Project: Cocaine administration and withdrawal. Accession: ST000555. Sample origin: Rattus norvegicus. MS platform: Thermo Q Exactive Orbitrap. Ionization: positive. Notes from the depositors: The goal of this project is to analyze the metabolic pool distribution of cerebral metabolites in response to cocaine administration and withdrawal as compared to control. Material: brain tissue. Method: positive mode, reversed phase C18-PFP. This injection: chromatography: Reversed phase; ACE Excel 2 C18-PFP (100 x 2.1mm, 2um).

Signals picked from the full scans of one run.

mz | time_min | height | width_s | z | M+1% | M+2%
657.0 | 2.93 | 1.0e5 | 2 | - | - | -
612.9 | 2.93 | 9.9e4 | 3 | - | - | -
856.3 | 2.93 | 8.6e4 | 3 | 1 | 36 | -
740.3 | 2.93 | 7.0e4 | 2 | - | - | -
750.2 | 2.93 | 6.4e4 | 2 | 1 | 51 | -
142.2 | 2.93 | 6.3e4 | 2 | - | - | -
453.9 | 2.93 | 5.6e4 | 2 | - | - | -
863.5 | 2.93 | 4.8e4 | 3 | - | - | -
673.7 | 2.93 | 4.7e4 | 6 | - | - | -
993.3 | 2.93 | 4.1e4 | 3 | - | - | -
867.0 | 2.93 | 4.1e4 | 4 | - | - | -
828.1 | 2.93 | 4.0e4 | 3 | - | - | -
920.2 | 2.93 | 3.9e4 | 4 | - | - | -
933.5 | 2.93 | 3.8e4 | 2 | - | - | -
777.5 | 2.93 | 3.8e4 | 6 | - | - | -
730.8 | 2.93 | 3.3e4 | 4 | - | - | -
972.6 | 2.94 | 1.3e5 | 3 | 1 | 84 | -
879.1 | 2.94 | 9.1e4 | 3 | 1 | 63 | 28
705.6 | 2.94 | 8.2e4 | 2 | - | - | -
712.5 | 2.94 | 6.7e4 | 2 | 1 | 57 | -
233.2 | 2.94 | 6.4e4 | 2 | - | - | -
733.5 | 2.94 | 6.2e4 | 5 | - | - | -
739.1 | 2.94 | 5.4e4 | 2 | - | - | -
942.6 | 2.94 | 5.2e4 | 2 | - | - | -
967.0 | 2.94 | 5.1e4 | 3 | - | - | -
307.3 | 2.94 | 4.6e4 | 2 | - | - | -
709.8 | 2.94 | 4.5e4 | 2 | - | - | -
749.0 | 2.94 | 4.5e4 | 4 | - | - | -
704.3 | 2.95 | 1.3e5 | 2 | - | - | -
638.9 | 2.95 | 1.1e5 | 2 | - | - | -
703.7 | 2.95 | 1.0e5 | 4 | 1 | 63 | -
882.8 | 2.95 | 9.4e4 | 4 | 1 | 60 | -
664.1 | 2.95 | 6.6e4 | 2 | - | - | -
706.7 | 2.95 | 6.4e4 | 2 | - | - | -
893.6 | 2.95 | 6.0e4 | 4 | - | - | -
736.5 | 2.95 | 5.8e4 | 4 | - | - | -
631.4 | 2.95 | 5.4e4 | 4 | - | - | -
719.1 | 2.95 | 4.4e4 | 2 | - | - | -
415.3 | 2.95 | 4.2e4 | 2 | - | - | -
759.4 | 2.95 | 4.1e4 | 3 | - | - | -
